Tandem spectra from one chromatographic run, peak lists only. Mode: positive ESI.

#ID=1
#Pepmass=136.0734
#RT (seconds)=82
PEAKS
93.0267|17
93.0728|13
99.0844|14
103.8777|8
108.0341|26
117.9796|17
128.9565|18
136.0744|100
//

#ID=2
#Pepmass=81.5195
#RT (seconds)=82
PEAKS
79.0164|100
//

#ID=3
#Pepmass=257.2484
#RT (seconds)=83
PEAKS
84.0848|81
109.0979|78
111.0439|94
118.0682|78
123.1143|56
135.1146|81
143.1088|89
172.0299|54
183.1759|70
189.0593|56
194.0808|83
197.0811|100
198.9266|57
207.0556|73
209.0708|73
216.0485|68
223.1294|65
229.0695|81
234.9228|79
236.1446|67
240.0446|76
251.0430|84
//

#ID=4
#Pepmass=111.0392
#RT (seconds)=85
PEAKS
79.0169|57
87.0062|57
88.0231|62
88.9999|100
90.0053|58
91.0259|54
97.0054|68
97.0269|57
97.9919|33
99.8784|21
100.0092|55
100.0276|49
100.0435|13
100.1232|14
101.1214|15
106.0144|46
//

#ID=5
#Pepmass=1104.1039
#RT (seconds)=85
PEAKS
166.0862|26
181.0857|41
183.1017|100
184.1009|23
207.0556|20
283.9851|23
406.9634|23
431.0451|21
490.8676|28
529.8772|26
644.1335|25
723.9617|18
737.8917|19
790.8986|16
838.6459|16
877.7404|19
883.0135|15
943.9827|30
944.0303|27
945.0165|16
977.9347|17
1049.9708|16
//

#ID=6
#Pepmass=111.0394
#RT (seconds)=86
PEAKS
83.0424|69
87.0078|96
88.0039|56
88.0207|89
88.9999|83
97.0280|97
98.9695|77
99.0146|100
100.0126|84
100.0336|77
101.0534|54
102.0320|24
//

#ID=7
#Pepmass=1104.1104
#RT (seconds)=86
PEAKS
165.0875|9
181.0813|7
183.0995|100
184.0968|9
184.1334|8
185.0786|16
201.1165|7
249.0541|9
266.1699|7
335.1704|9
359.0793|10
562.8318|8
565.9618|7
596.3624|8
628.5858|9
789.9979|15
832.9500|12
916.3514|10
923.0085|7
944.0208|7
1041.9427|8
1101.9305|9
//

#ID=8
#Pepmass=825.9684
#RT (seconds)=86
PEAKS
245.8963|29
250.8917|22
251.1660|24
299.9249|23
312.9894|27
337.8940|29
355.9185|17
450.9754|19
485.9461|22
488.8679|19
533.0200|27
542.9491|17
551.9688|31
561.9163|19
581.9289|19
606.4162|27
619.5374|17
693.9340|18
726.9314|23
765.3790|19
796.0001|19
825.9622|100
//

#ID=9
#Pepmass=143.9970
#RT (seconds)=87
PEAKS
84.9605|100
85.0934|7
97.0996|33
102.9650|31
104.0138|33
106.0124|29
117.0886|31
117.9768|48
122.0163|7
125.1009|52
125.9914|25
126.1024|30
126.9351|20
131.0351|13
143.9960|24
//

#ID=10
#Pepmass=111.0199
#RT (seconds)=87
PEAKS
79.0190|42
83.9955|44
87.0023|50
88.0234|61
91.0089|41
91.0222|62
92.9424|42
96.0064|48
98.0054|52
98.9577|26
99.0111|100
100.0297|46
101.0094|19
//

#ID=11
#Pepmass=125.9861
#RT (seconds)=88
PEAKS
80.9967|36
84.9603|100
90.9842|46
99.0013|49
102.9762|72
104.0199|44
107.0848|44
113.0601|54
114.0187|64
125.9898|52
//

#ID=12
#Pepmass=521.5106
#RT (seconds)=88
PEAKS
90.9766|31
248.9099|24
257.0767|30
299.0129|24
310.9685|27
338.1139|23
339.9314|29
342.9174|30
351.0844|26
365.1466|24
395.9822|25
435.3452|23
453.9518|24
489.5110|26
498.4933|100
499.0015|23
501.1154|33
507.3092|29
507.5074|63
507.9897|32
514.4885|26
519.0081|24
//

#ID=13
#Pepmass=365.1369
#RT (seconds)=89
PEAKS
99.1221|28
105.0372|52
136.0742|45
187.0264|29
229.0878|40
233.1754|57
240.0571|28
295.1984|34
298.8753|22
299.2022|43
301.1366|48
318.9079|16
319.1496|33
320.7159|47
321.2329|43
331.2256|34
338.2090|23
345.0731|25
345.1618|23
347.9739|25
363.2013|43
365.1374|100
//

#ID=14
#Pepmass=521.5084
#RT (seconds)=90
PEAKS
168.9740|35
221.9510|46
236.9529|40
237.0723|37
330.9648|45
362.9479|34
363.8698|34
401.1193|41
427.0140|36
437.1824|36
451.5084|42
474.9537|54
497.8417|60
498.4844|100
498.9880|39
500.4651|41
507.5045|65
510.0157|37
510.2044|53
511.0139|35
514.1996|36
516.4902|34
//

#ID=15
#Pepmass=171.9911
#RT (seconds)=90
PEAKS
84.9595|33
102.9690|43
109.0980|27
112.9903|37
113.9400|84
114.0912|51
119.9681|46
125.9860|42
127.0159|16
127.0674|19
129.9779|59
130.9691|52
132.0050|69
137.0649|39
143.9966|56
150.0154|100
153.0909|20
154.9631|31
155.1093|36
155.9780|51
161.0721|53
//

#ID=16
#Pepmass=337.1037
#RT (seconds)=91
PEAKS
189.0485|20
200.8570|14
205.1272|22
223.0879|12
225.1079|24
227.0559|20
235.0541|14
257.0095|25
293.0241|18
315.1693|24
320.8975|21
331.2145|17
332.2149|37
334.2931|8
335.1815|9
335.2362|15
337.0994|100
//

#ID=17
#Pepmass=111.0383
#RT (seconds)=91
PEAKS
79.0179|55
87.0004|50
88.0002|24
88.0245|88
90.0129|42
91.8710|9
92.0275|24
97.0309|43
99.0139|100
99.8705|8
99.8944|10
99.9103|17
100.0115|46
100.9614|45
102.0341|44
106.0165|44
108.8798|24
109.0184|43
109.0481|44
111.0398|54
//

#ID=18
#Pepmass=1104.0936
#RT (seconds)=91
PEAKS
181.0842|12
183.1000|100
184.0525|15
184.0995|21
424.9764|10
490.0084|11
523.9933|11
531.8492|9
578.7409|8
594.9637|13
605.4121|9
611.5634|10
663.2758|13
687.9079|10
693.9552|9
782.8600|12
810.2413|21
830.9526|8
923.0089|8
944.0029|14
944.9773|8
1042.0350|7
//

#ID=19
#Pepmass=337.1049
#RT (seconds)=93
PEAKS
135.1147|39
136.0695|36
166.0479|45
174.9923|35
199.0700|46
210.1140|51
223.0939|52
225.1097|47
229.0847|41
259.1741|31
264.1737|53
295.1880|50
306.7852|5
309.1147|39
311.1966|36
313.2009|38
335.1926|42
335.2365|49
337.1028|100
//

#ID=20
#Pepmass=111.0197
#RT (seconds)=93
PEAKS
77.9979|73
83.9973|100
88.0058|82
88.0245|67
90.0111|90
91.0070|70
91.0281|92
96.8566|23
97.9604|71
100.0098|80
100.0476|16
100.8634|15
100.8854|41
109.1063|30
//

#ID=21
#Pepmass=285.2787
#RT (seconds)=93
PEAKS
83.0479|87
125.9884|77
129.1262|31
131.0078|79
143.1041|84
148.0070|65
149.0183|95
150.9903|84
173.1464|37
207.2018|74
215.1577|26
235.0603|39
239.0652|100
244.0358|10
245.0628|56
245.0908|74
255.0098|68
263.9958|94
267.1776|65
269.8909|71
//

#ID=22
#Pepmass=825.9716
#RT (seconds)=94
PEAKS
195.0887|12
243.9456|10
247.8897|13
267.2719|9
319.9358|11
321.9323|11
342.8989|12
353.0036|9
427.4994|11
448.9535|9
471.9441|9
479.9328|16
497.8728|10
503.1712|10
539.9440|17
569.9747|10
584.9915|11
637.3635|13
671.1567|11
712.8192|12
722.0198|11
825.9693|100
//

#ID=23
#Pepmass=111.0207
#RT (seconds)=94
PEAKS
78.9977|97
79.0194|96
88.0039|70
88.0205|85
91.0300|100
96.0084|90
100.0308|93
101.0054|41
102.0361|88
109.0167|58
//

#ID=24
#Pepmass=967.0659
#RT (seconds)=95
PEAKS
218.7956|10
402.9666|7
411.9370|8
414.9761|7
433.9383|9
453.9608|7
497.9347|7
499.5525|6
582.9233|7
655.9716|6
658.4716|7
677.9827|8
679.0005|10
679.0887|7
720.4641|8
789.9800|10
790.0174|10
841.9576|6
918.8354|7
922.0061|100
922.1866|6
923.0187|21
//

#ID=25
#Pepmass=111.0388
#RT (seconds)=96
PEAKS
79.0172|48
87.0041|35
88.0207|100
90.1092|67
100.0336|31
102.0300|64
111.0377|66
//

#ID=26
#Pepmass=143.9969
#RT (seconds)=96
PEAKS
83.0830|38
84.9583|77
97.9486|42
97.9899|38
102.9629|29
108.0900|34
125.0943|33
125.9864|100
133.0705|50
143.9932|94
//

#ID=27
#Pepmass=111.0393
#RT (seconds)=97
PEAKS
79.0154|69
84.9099|37
87.8639|11
88.0207|100
91.9225|23
97.0055|48
98.9656|56
100.0108|60
102.0341|51
111.0398|53
//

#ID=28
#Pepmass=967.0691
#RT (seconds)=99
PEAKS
181.0677|19
247.9312|27
321.9288|15
453.9771|25
566.9568|20
657.9307|16
675.9757|16
678.0063|20
678.8453|19
771.5641|24
789.9639|20
790.0074|21
790.9694|22
808.2543|15
809.4203|19
818.2772|21
833.0137|15
858.4790|15
922.0112|100
922.1870|21
923.0097|26
923.0840|17
//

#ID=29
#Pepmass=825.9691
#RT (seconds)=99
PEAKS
183.9688|20
243.0543|27
243.8959|15
244.3063|13
245.8953|39
247.8810|16
248.9130|14
263.9053|18
299.9255|15
337.9016|18
339.8910|19
357.9152|15
469.1984|16
470.9157|15
486.9735|18
581.9483|18
583.0244|23
693.9135|16
693.9556|15
694.9393|15
728.2256|18
825.9644|100
//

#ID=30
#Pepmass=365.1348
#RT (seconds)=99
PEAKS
125.0964|77
149.0271|44
183.0926|50
249.0794|91
251.1157|70
252.0754|61
267.2751|64
270.0806|31
273.0947|100
303.1395|47
304.8253|66
319.0109|44
323.0331|58
331.2112|88
357.2303|67
363.2954|64
//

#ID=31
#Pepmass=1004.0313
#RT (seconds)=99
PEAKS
159.9022|44
247.0983|31
259.9212|36
310.8807|48
327.0409|48
384.1396|34
496.4705|40
524.8595|35
530.9869|44
600.9742|40
629.4347|31
677.9647|34
678.6794|33
749.0164|36
808.6844|35
859.8965|34
882.8724|35
943.9838|60
944.0199|100
944.9587|34
945.0107|50
946.9854|37
//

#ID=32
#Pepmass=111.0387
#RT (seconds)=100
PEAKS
87.0042|74
88.0226|100
90.0073|77
90.9538|14
92.1077|14
96.0072|88
97.0094|75
99.0092|75
99.9680|70
100.0138|85
106.0124|80
//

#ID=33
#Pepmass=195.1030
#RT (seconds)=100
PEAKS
120.0357|18
123.9638|37
130.9713|40
132.0440|43
135.9627|40
136.0732|100
150.9829|58
153.9539|38
164.9546|46
167.1164|44
183.0791|50
195.1019|68
//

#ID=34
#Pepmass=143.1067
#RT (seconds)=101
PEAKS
84.9593|33
85.1137|13
90.8856|25
97.1016|44
97.9674|32
99.9680|39
100.9554|35
101.9497|42
103.8616|40
107.0824|28
113.9592|35
114.9706|30
116.9659|24
119.0391|4
124.0436|37
124.9986|40
125.0987|30
125.9869|63
126.1002|24
140.0495|46
143.1041|100
//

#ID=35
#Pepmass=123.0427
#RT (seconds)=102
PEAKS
82.0227|90
88.0189|74
91.0314|100
106.0042|63
//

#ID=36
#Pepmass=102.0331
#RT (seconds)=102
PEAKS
79.0184|45
79.0774|4
81.9560|4
84.9540|7
87.9330|7
88.0232|100
89.0225|8
91.0281|8
97.0250|15
97.0937|4
100.0311|7
100.0339|8
102.0341|9
//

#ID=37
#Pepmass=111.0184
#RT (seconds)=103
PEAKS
78.9995|52
79.0172|62
87.0042|58
88.0066|73
88.0207|55
89.0225|100
91.0886|13
97.0074|82
98.0097|68
100.0146|74
100.1232|19
109.0335|69
//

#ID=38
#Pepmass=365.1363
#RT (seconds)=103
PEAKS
173.0154|30
198.9969|35
222.0754|29
224.0759|30
257.1148|29
261.8949|39
281.1850|21
296.0536|26
305.1142|24
307.0745|32
317.1544|30
319.1814|36
325.9404|22
326.1237|41
330.9719|42
339.2198|39
340.2175|21
350.1935|32
365.1319|100
//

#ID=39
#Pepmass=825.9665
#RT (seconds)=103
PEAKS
236.9527|18
248.9160|15
265.9038|14
268.9337|15
333.0026|16
341.9303|15
407.9117|17
469.9313|20
470.9673|21
490.5284|19
506.1351|20
580.4466|21
693.9290|20
696.9573|15
705.9811|18
724.9584|19
746.9261|22
771.4919|17
789.9702|17
822.0101|24
822.9968|15
825.9645|100
//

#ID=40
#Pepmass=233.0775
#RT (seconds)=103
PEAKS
94.0778|24
99.0785|15
99.9899|19
113.9570|25
142.0893|23
151.9430|46
164.0841|17
175.0133|12
179.0834|24
180.1263|26
199.9892|21
211.0663|33
211.1277|29
215.0496|16
217.0857|11
230.0345|21
231.1134|23
233.0795|100
//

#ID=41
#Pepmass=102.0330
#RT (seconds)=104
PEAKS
76.8857|8
79.0162|100
80.1160|5
82.0244|13
83.0659|9
84.9554|7
88.0220|73
89.0299|10
91.0266|20
94.0469|11
95.9088|7
97.0268|30
98.0214|8
100.0320|8
//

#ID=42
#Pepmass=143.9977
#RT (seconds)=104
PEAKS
84.9612|67
84.9761|70
99.9659|70
122.0158|91
124.0457|88
125.9863|100
126.9597|61
127.0741|71
127.9213|28
141.9872|58
143.9985|72
//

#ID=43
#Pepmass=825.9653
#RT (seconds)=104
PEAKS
245.8939|25
245.9201|26
263.9104|22
292.9047|29
337.9015|24
348.9282|23
465.7041|28
467.4795|29
469.9225|15
471.9005|19
487.9178|25
554.9698|14
566.9659|21
581.9254|37
689.9813|13
693.9538|17
693.9749|12
694.9618|20
801.7883|16
823.0256|15
823.3854|14
825.9742|100
//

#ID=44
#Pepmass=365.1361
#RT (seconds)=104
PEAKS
203.0459|36
204.0851|40
225.0749|37
233.1478|33
242.9331|30
244.0822|28
246.1605|38
253.0968|56
279.1628|38
303.1877|47
304.9159|28
307.1650|40
317.2110|42
318.8756|50
319.2239|29
321.9356|35
338.7689|29
355.2129|32
359.2415|38
360.1586|30
361.2132|31
365.1317|100
//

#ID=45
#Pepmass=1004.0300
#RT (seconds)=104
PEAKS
229.9197|36
393.8935|43
444.0917|35
498.9431|24
506.5917|27
644.8459|24
663.8343|25
697.3825|33
699.8232|28
735.3314|34
763.5630|42
791.0049|27
842.5291|33
849.0869|33
860.5729|43
884.4453|24
943.9839|100
944.9765|29
945.0319|33
945.5642|32
945.9996|23
949.2090|25
//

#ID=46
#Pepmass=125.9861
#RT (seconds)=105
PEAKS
84.9592|100
95.0222|15
100.0356|53
102.9650|34
115.0293|44
//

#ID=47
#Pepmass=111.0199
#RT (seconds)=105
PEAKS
78.9977|49
79.0150|56
87.0034|94
88.0244|70
96.0103|45
96.8976|43
97.0292|50
97.0819|19
99.0109|50
100.0297|100
109.0190|53
109.0377|61
//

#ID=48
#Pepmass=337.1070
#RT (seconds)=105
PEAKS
220.0072|49
225.1228|5
226.1452|36
233.0477|19
237.0784|25
241.0015|9
279.1031|44
331.2072|58
335.1268|33
335.2289|25
337.1022|100
//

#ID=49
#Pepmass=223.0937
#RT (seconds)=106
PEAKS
95.0513|90
122.9796|74
134.9990|67
141.9552|72
159.9701|75
160.9685|64
166.9929|46
169.7898|28
179.1127|77
181.0489|51
182.8987|72
189.1333|68
193.1172|26
198.1247|58
199.1261|91
200.9754|100
203.9914|83
205.0758|77
//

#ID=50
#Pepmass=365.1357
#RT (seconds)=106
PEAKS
161.0215|42
167.0675|41
188.0701|32
203.0375|40
233.0752|51
239.1913|42
245.9389|29
251.0778|33
267.2783|38
281.1917|11
286.9981|39
304.0027|15
317.1402|5
317.8779|19
323.2369|26
331.2109|38
335.2471|25
339.0548|38
341.2277|34
344.0865|33
363.2587|26
365.1370|100
//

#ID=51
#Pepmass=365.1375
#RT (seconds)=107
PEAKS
162.9211|24
183.0655|29
197.9930|30
198.9547|28
227.0079|27
263.0878|17
305.1245|24
307.1402|27
313.2395|24
318.1120|21
319.1173|18
320.9081|26
328.1177|27
340.1293|5
362.0004|15
365.1382|100
//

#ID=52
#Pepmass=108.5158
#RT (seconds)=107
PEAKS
95.9498|21
97.5118|43
98.5090|100
99.5128|61
100.5079|48
//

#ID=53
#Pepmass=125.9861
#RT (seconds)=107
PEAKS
80.9931|31
84.9588|100
99.0012|33
107.9597|41
110.9768|27
115.9692|55
116.9701|31
125.9835|35
//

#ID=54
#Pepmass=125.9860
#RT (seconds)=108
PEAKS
84.9584|100
96.0122|37
101.9899|28
102.9731|30
104.0198|8
106.0226|50
115.0313|33
124.0546|23
125.9835|22
//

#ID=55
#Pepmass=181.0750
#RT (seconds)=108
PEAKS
83.0551|17
91.0526|10
97.9657|22
98.0471|5
111.9708|20
116.9335|19
121.0254|20
124.0458|22
125.0541|18
127.0023|18
129.9711|17
136.0834|15
137.1022|14
141.9576|31
147.0449|17
159.9706|35
177.9214|14
181.0740|100
//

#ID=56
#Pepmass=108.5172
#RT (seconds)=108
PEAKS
87.0710|11
89.5038|54
97.5124|44
97.8462|9
98.5088|100
99.5173|32
//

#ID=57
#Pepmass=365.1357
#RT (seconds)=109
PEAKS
185.1205|35
211.0236|38
254.8795|50
256.0055|43
272.9729|30
276.1254|26
277.0820|34
284.8478|42
297.1711|38
297.9332|34
298.0259|49
299.1195|35
300.3461|24
321.0188|43
324.1715|49
335.0067|50
339.2051|8
362.9478|30
363.1564|21
363.2512|43
365.1360|100
//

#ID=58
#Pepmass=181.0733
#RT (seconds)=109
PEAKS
88.9719|5
89.0601|12
95.0863|7
97.9673|10
116.9509|8
120.1426|7
124.0475|8
138.0407|8
139.0738|8
139.9699|8
140.0283|9
141.9571|39
141.9827|5
142.0729|7
143.0590|6
148.9747|8
155.1094|9
159.9688|11
164.8142|7
165.0877|7
169.0465|10
181.0727|100
//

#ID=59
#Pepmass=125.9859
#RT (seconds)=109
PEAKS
84.9601|100
106.0412|41
110.9749|19
116.9719|29
118.0057|36
//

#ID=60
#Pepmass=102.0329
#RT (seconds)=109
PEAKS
79.0159|90
82.0191|22
83.9700|8
84.9585|45
88.0238|100
89.0188|22
90.9767|7
91.0284|19
95.0514|7
97.0267|29
97.0565|12
98.9994|10
100.0335|33
102.0362|22
//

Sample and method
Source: Homo sapiens
Acquired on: maXis
Extract: ethanol-water (1:1)
Method: maXis Impact, ESI positive
Material: phone surface swab
Time: 4 months after first collection (Time2)
Project: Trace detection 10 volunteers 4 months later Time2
